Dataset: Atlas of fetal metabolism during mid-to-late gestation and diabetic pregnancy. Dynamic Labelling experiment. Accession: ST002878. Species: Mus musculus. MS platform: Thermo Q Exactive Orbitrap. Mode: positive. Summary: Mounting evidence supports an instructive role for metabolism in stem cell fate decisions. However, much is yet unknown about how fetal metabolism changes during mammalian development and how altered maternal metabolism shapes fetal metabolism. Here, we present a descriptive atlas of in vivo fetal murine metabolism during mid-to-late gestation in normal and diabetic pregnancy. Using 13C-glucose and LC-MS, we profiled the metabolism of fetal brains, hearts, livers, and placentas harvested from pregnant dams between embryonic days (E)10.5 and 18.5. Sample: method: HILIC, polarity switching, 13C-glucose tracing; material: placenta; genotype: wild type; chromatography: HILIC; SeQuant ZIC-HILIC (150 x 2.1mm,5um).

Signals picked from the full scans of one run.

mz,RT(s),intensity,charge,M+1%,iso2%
275.207,917,4.2e3,-,-,-
88.076,921,9.6e4,-,-,-
95.061,921,7.8e4,-,-,-
393.863,921,1.7e4,-,-,-
466.855,921,1.2e4,-,-,-
447.346,921,8.7e3,-,-,-
498.829,921,5.3e3,-,-,-
690.765,921,4.5e3,-,-,-
531.814,921,4.1e3,-,-,-
435.854,924,3.2e4,-,-,-
687.800,924,1.8e4,-,-,-
928.755,924,1.6e4,-,-,-
625.784,924,1.6e4,-,-,-
477.845,924,1.6e4,-,-,-
870.701,924,1.5e4,-,-,-
729.792,924,1.5e4,-,-,-
581.836,924,1.3e4,-,-,-
762.765,924,1.3e4,-,-,-
718.800,924,1.2e4,-,-,-
954.683,924,1.1e4,-,-,-
932.701,924,9.4e3,-,-,-
795.738,924,7.7e3,-,-,-
919.737,924,7.3e3,-,-,-
647.782,924,5.9e3,-,-,-
239.148,924,5.4e3,-,-,-
117.091,924,4.3e3,-,-,-
128.947,928,9.4e4,-,-,-
541.818,928,5.2e4,-,-,-
128.946,928,5.0e4,-,-,-
698.791,928,4.9e4,-,-,-
720.774,928,4.6e4,-,-,-
499.827,928,4.2e4,-,-,-
804.757,928,3.9e4,-,-,-
405.199,928,3.5e4,1,24,-
654.828,928,3.5e4,-,-,-
519.838,928,3.2e4,-,-,-
605.791,928,3.2e4,-,-,-
742.756,928,2.9e4,-,-,-
583.809,928,2.7e4,-,-,-
667.792,928,2.6e4,-,-,-
709.783,928,2.4e4,-,-,-
550.836,928,2.0e4,-,-,-
128.944,928,2.0e4,-,-,-
625.801,928,1.9e4,-,-,-
751.774,928,1.8e4,-,-,-
645.809,928,1.7e4,-,-,-
771.783,928,1.6e4,-,-,-
738.809,928,1.5e4,-,-,-
950.738,928,1.3e4,-,-,-
866.755,928,1.3e4,-,-,-
824.764,928,1.3e4,-,-,-
689.773,928,1.3e4,-,-,-
572.804,928,1.2e4,-,-,-
835.755,928,1.1e4,-,-,-
623.827,928,1.1e4,-,-,-
802.782,928,9.7e3,-,-,-
707.809,928,9.2e3,-,-,-
815.746,928,9.1e3,-,-,-
877.746,928,9.1e3,-,-,-
112.116,928,8.7e3,-,-,-
837.726,928,8.4e3,-,-,-
542.320,928,8.2e3,-,-,-
753.745,928,8.0e3,-,-,-
822.739,928,7.7e3,-,-,-
886.764,928,7.3e3,-,-,-
375.188,928,7.1e3,-,-,-
773.754,928,6.8e3,-,-,-
875.773,928,6.0e3,-,-,-
79.023,928,5.8e3,-,-,-
171.109,928,4.9e3,-,-,-
658.773,931,1.1e5,1,8,-
592.801,931,1.1e5,1,6,19
252.928,931,9.9e4,-,-,-
530.828,931,9.7e4,-,-,-
508.846,931,9.1e4,-,-,-
614.810,931,8.8e4,1,8,-
296.917,931,8.4e4,-,-,-
314.902,931,8.2e4,-,-,-
166.975,931,6.8e4,-,-,-
636.792,931,6.6e4,-,-,-
486.863,931,6.3e4,-,-,-
592.827,931,6.2e4,-,-,-
570.846,931,5.4e4,-,-,-
764.737,931,5.3e4,-,-,-
676.810,931,4.6e4,-,-,-
358.892,931,4.5e4,-,-,-
698.764,931,3.8e4,-,-,-
782.774,931,3.8e4,-,-,-
466.841,931,3.7e4,-,-,-
464.882,931,3.4e4,-,-,-
140.971,931,3.3e4,-,-,-
316.187,931,3.3e4,1,22,-
656.801,931,2.8e4,-,-,-
252.025,931,2.8e4,-,-,-
420.866,931,2.8e4,-,-,-
826.738,931,2.8e4,-,-,-
354.894,931,2.5e4,-,-,-
561.828,931,2.5e4,-,-,-
603.819,931,2.4e4,-,-,-
760.792,931,2.1e4,-,-,-
906.774,931,2.1e4,-,-,-
822.791,931,2.1e4,-,-,-
296.051,931,2.1e4,-,-,-
413.859,931,1.9e4,-,-,-
711.755,931,1.8e4,-,-,-
212.935,931,1.7e4,-,-,-
256.058,931,1.6e4,-,-,-
548.863,931,1.6e4,-,-,-
844.774,931,1.5e4,-,-,-
888.739,931,1.5e4,-,-,-
740.783,931,1.4e4,-,-,-
793.764,931,1.3e4,-,-,-
813.773,931,1.3e4,-,-,-
678.780,931,1.3e4,-,-,-
665.819,931,1.3e4,-,-,-
398.884,931,1.2e4,-,-,-
634.818,931,1.2e4,-,-,-
968.774,931,1.2e4,-,-,-
848.718,931,1.2e4,-,-,-
539.846,931,1.1e4,-,-,-
127.970,931,1.1e4,-,-,-
716.828,931,1.1e4,-,-,-
700.765,931,1.1e4,-,-,-
749.801,931,1.0e4,-,-,-
462.145,931,9.5e3,-,-,-
897.755,931,9.4e3,-,-,-
292.875,931,9.3e3,-,-,-
910.719,931,9.3e3,-,-,-
884.791,931,8.5e3,-,-,-
162.953,931,7.3e3,-,-,-
990.756,931,6.9e3,-,-,-
536.164,931,6.7e3,-,-,-
234.070,931,6.5e3,-,-,-
144.993,931,5.8e3,-,-,-
206.943,931,5.3e3,-,-,-
128.948,934,7.4e4,-,-,-
218.944,934,1.7e4,-,-,-
632.846,934,1.7e4,-,-,-
194.115,934,1.6e4,-,-,-
497.855,934,7.7e3,-,-,-
800.809,934,7.2e3,-,-,-
216.066,934,6.2e3,-,-,-
140.070,934,5.5e3,-,-,-
250.177,934,5.1e3,-,-,-
83.086,934,4.0e3,-,-,-
324.907,938,8.6e4,-,-,-
364.900,938,5.6e4,-,-,-
192.964,938,4.8e4,-,-,-
430.872,938,3.8e4,-,-,-
152.972,938,3.3e4,-,-,-
470.864,938,2.9e4,-,-,-
536.836,938,2.9e4,-,-,-
642.800,938,2.3e4,-,-,-
111.979,938,2.2e4,-,-,-
576.828,938,1.7e4,-,-,-
408.890,938,9.7e3,-,-,-
533.831,938,8.7e3,-,-,-
257.935,938,8.7e3,-,-,-
480.850,938,8.5e3,-,-,-
182.949,938,7.0e3,-,-,-
84.912,941,1.0e5,-,-,-
86.909,941,3.8e4,-,-,-
228.006,941,1.6e4,-,-,-
356.855,945,8.3e4,-,-,-
184.920,945,7.3e4,-,-,-
396.848,945,5.5e4,-,-,-
266.865,948,7.6e4,-,-,-
322.831,948,6.2e4,-,-,-
200.893,948,5.9e4,-,-,-
284.837,948,2.4e4,-,-,-
212.105,948,1.7e4,-,-,-
78.956,951,1.1e5,-,-,-
80.954,951,9.7e3,-,-,-
560.660,951,9.6e3,-,-,-
582.706,951,7.4e3,-,-,-
354.779,955,1.1e5,-,-,-
138.919,955,9.9e4,-,-,-
218.865,955,3.8e4,-,-,-
398.769,955,3.6e4,-,-,-
498.725,955,2.8e4,-,-,-
536.680,955,2.6e4,-,-,-
560.725,955,2.4e4,-,-,-
438.723,955,1.9e4,-,-,-
260.857,955,1.7e4,-,-,-
598.680,955,1.5e4,-,-,-
140.917,955,1.4e4,-,-,-
400.767,955,1.3e4,-,-,-
576.635,955,1.1e4,-,-,-
500.722,955,1.1e4,-,-,-
562.723,955,9.4e3,-,-,-
164.897,955,9.2e3,-,-,-
622.724,955,7.0e3,-,-,-
254.864,955,6.7e3,-,-,-
184.073,955,6.6e3,-,-,-
250.062,955,6.0e3,-,-,-
762.633,955,5.9e3,-,-,-
676.588,955,5.8e3,-,-,-
414.743,958,1.1e5,-,-,-
372.751,958,9.3e4,-,-,-
198.922,958,9.2e4,-,-,-
452.698,958,8.1e4,-,-,-
376.787,958,8.1e4,-,-,-
514.699,958,6.5e4,-,-,-
176.867,958,6.4e4,-,-,-
576.699,958,6.2e4,-,-,-
176.883,958,5.2e4,-,-,-
436.725,958,4.9e4,-,-,-
416.740,958,4.6e4,-,-,-
552.654,958,4.0e4,1,21,67
454.696,958,3.9e4,-,-,-
614.654,958,3.8e4,-,-,-
278.829,958,3.8e4,-,-,-
476.743,958,3.7e4,-,-,-
332.161,958,3.5e4,1,21,-
356.777,958,3.4e4,-,-,-
516.697,958,3.4e4,1,14,-
378.784,958,3.2e4,-,-,-
318.782,958,3.0e4,-,-,-
590.610,958,3.0e4,-,-,-
176.865,958,2.9e4,-,-,-
676.654,958,2.8e4,-,-,-
508.665,958,2.8e4,-,-,-
578.697,958,2.7e4,-,-,-
652.610,958,2.6e4,-,-,-
94.933,958,2.5e4,-,-,-
574.636,958,2.5e4,-,-,-
592.608,958,2.3e4,-,-,-
616.653,958,2.3e4,-,-,-
752.566,958,2.2e4,-,-,-
98.926,958,2.2e4,-,-,-
510.663,958,2.2e4,-,-,-
492.691,958,2.1e4,-,-,-
94.933,958,1.9e4,-,-,-
374.749,958,1.8e4,-,-,-
754.564,958,1.7e4,-,-,-
814.566,958,1.7e4,-,-,-
654.609,958,1.6e4,-,-,-
232.040,958,1.6e4,-,-,-
678.653,958,1.6e4,-,-,-
690.566,958,1.5e4,-,-,-
478.741,958,1.5e4,-,-,-
776.611,958,1.5e4,-,-,-
716.609,958,1.5e4,-,-,-
816.565,958,1.4e4,-,-,-
636.636,958,1.4e4,-,-,-
236.838,958,1.3e4,-,-,-
176.862,958,1.3e4,-,-,-
288.006,958,1.3e4,-,-,-
736.592,958,1.3e4,-,-,-
172.919,958,1.3e4,-,-,-
778.609,958,1.3e4,-,-,-
638.699,958,1.2e4,-,-,-
200.921,958,1.2e4,-,-,-
660.680,958,1.1e4,-,-,-
460.768,958,1.1e4,-,-,-
836.547,958,1.0e4,-,-,-
790.522,958,1.0e4,-,-,-
692.562,958,9.9e3,-,-,-
360.813,958,9.8e3,-,-,-
456.695,958,9.7e3,-,-,-
391.162,958,9.5e3,-,-,-
302.809,958,9.3e3,-,-,-
738.590,958,9.3e3,-,-,-
156.042,958,9.3e3,-,-,-
774.547,958,8.6e3,-,-,-
712.546,958,8.4e3,-,-,-
800.590,958,8.1e3,-,-,-
338.831,958,7.7e3,-,-,-
595.645,958,7.5e3,-,-,-
418.739,958,7.2e3,-,-,-
618.652,958,7.2e3,-,-,-
299.946,958,7.1e3,-,-,-
228.885,958,6.7e3,-,-,-
900.546,958,6.6e3,-,-,-
936.503,958,6.6e3,-,-,-
838.544,958,6.4e3,-,-,-
898.545,958,6.2e3,-,-,-
351.130,958,6.2e3,-,-,-
358.775,958,5.9e3,-,-,-
756.565,958,5.6e3,-,-,-
132.102,958,4.2e3,-,-,-
113.109,958,3.7e3,-,-,-
421.172,962,3.3e4,1,25,-
160.967,962,2.2e4,-,-,-
714.610,962,1.9e4,-,-,-
494.689,962,1.6e4,-,-,-
277.094,962,1.5e4,-,-,-
698.636,962,1.4e4,-,-,-
852.523,962,1.3e4,-,-,-
854.519,962,1.1e4,-,-,-
674.592,962,1.0e4,-,-,-
544.667,962,9.4e3,-,-,-
210.089,962,9.0e3,-,-,-
526.688,962,8.6e3,-,-,-
545.666,962,8.5e3,-,-,-
638.635,962,8.3e3,-,-,-
646.575,962,7.2e3,-,-,-
525.689,962,6.7e3,-,-,-
614.626,962,6.3e3,-,-,-
714.544,962,6.1e3,-,-,-
564.644,962,6.0e3,-,-,-
351.098,962,5.7e3,-,-,-
556.652,962,5.6e3,-,-,-
818.564,962,5.3e3,-,-,-
632.599,962,5.0e3,-,-,-
163.116,962,4.4e3,-,-,-
266.151,962,4.2e3,-,-,-
718.609,962,4.1e3,-,-,-
798.591,965,1.1e4,-,-,-
112.116,965,7.7e3,-,-,-
760.636,965,7.1e3,-,-,-
630.602,965,6.0e3,-,-,-
874.502,965,5.9e3,-,-,-
662.678,965,4.7e3,-,-,-
594.645,965,4.7e3,-,-,-
538.678,968,1.1e4,-,-,-
696.573,968,6.2e3,-,-,-
820.571,968,6.0e3,-,-,-
537.679,968,5.8e3,-,-,-
698.571,968,5.5e3,-,-,-
555.657,968,4.6e3,-,-,-
338.805,972,5.8e4,-,-,-
420.751,972,3.6e4,-,-,-
558.663,972,1.7e4,-,-,-
542.689,972,1.6e4,-,-,-
520.706,972,1.6e4,-,-,-
340.803,972,1.6e4,-,-,-
382.795,972,1.5e4,-,-,-
422.748,972,1.4e4,-,-,-
482.751,972,1.3e4,-,-,-
478.715,972,9.6e3,-,-,-
620.662,972,8.2e3,-,-,-
544.750,972,7.0e3,-,-,-
322.831,975,6.7e4,-,-,-
200.894,975,4.5e4,-,-,-
404.777,975,3.3e4,-,-,-
284.837,975,2.3e4,-,-,-
212.912,975,6.4e3,-,-,-
171.101,975,2.9e3,-,-,-
266.865,979,1.0e5,-,-,-
306.857,979,7.8e4,-,-,-
388.803,979,3.9e4,-,-,-
428.795,979,2.2e4,-,-,-
494.767,979,2.0e4,-,-,-
510.741,979,1.7e4,-,-,-
268.863,979,1.5e4,-,-,-
308.855,979,9.9e3,-,-,-
350.847,979,8.7e3,-,-,-
156.945,979,5.1e3,-,-,-
182.949,979,3.2e3,-,-,-
137.071,979,3.0e3,-,-,-
184.920,982,4.9e4,-,-,-
372.829,982,3.8e4,-,-,-
412.821,982,2.2e4,-,-,-
478.793,982,1.6e4,-,-,-
312.899,982,9.2e3,-,-,-
196.938,982,8.9e3,-,-,-
518.784,982,7.5e3,-,-,-
600.731,982,7.3e3,-,-,-
224.912,982,7.0e3,-,-,-
584.757,982,6.2e3,-,-,-
338.852,982,4.2e3,-,-,-
267.999,982,3.6e3,-,-,-
302.901,982,3.3e3,-,-,-
250.891,986,1.1e5,-,-,-
290.883,986,8.6e4,-,-,-
356.855,986,4.3e4,-,-,-
396.847,986,2.9e4,-,-,-
462.819,986,1.5e4,-,-,-
334.873,986,8.1e3,-,-,-
242.878,986,8.0e3,-,-,-
180.904,986,7.2e3,-,-,-
418.855,986,6.9e3,-,-,-
252.889,986,6.5e3,-,-,-
218.907,986,4.7e3,-,-,-
282.870,986,4.3e3,-,-,-
404.825,986,3.9e3,-,-,-
333.970,986,3.8e3,-,-,-
373.962,986,3.7e3,-,-,-
186.918,986,3.4e3,-,-,-
268.902,986,3.4e3,-,-,-
99.081,986,2.9e3,-,-,-
114.119,986,2.6e3,-,-,-
502.811,989,7.3e3,-,-,-
202.885,989,6.7e3,-,-,-
132.077,989,5.5e3,-,-,-
316.870,989,4.7e3,-,-,-
120.081,989,4.1e3,-,-,-
376.837,989,3.9e3,-,-,-
238.179,989,3.8e3,-,-,-
156.138,989,3.6e3,-,-,-
110.097,989,3.5e3,-,-,-
504.783,989,3.4e3,-,-,-
277.179,989,3.3e3,-,-,-
153.066,989,3.0e3,-,-,-
454.813,989,2.9e3,-,-,-
568.782,993,7.5e3,-,-,-
292.882,993,5.3e3,-,-,-
282.888,993,4.7e3,-,-,-
314.902,993,3.5e3,-,-,-
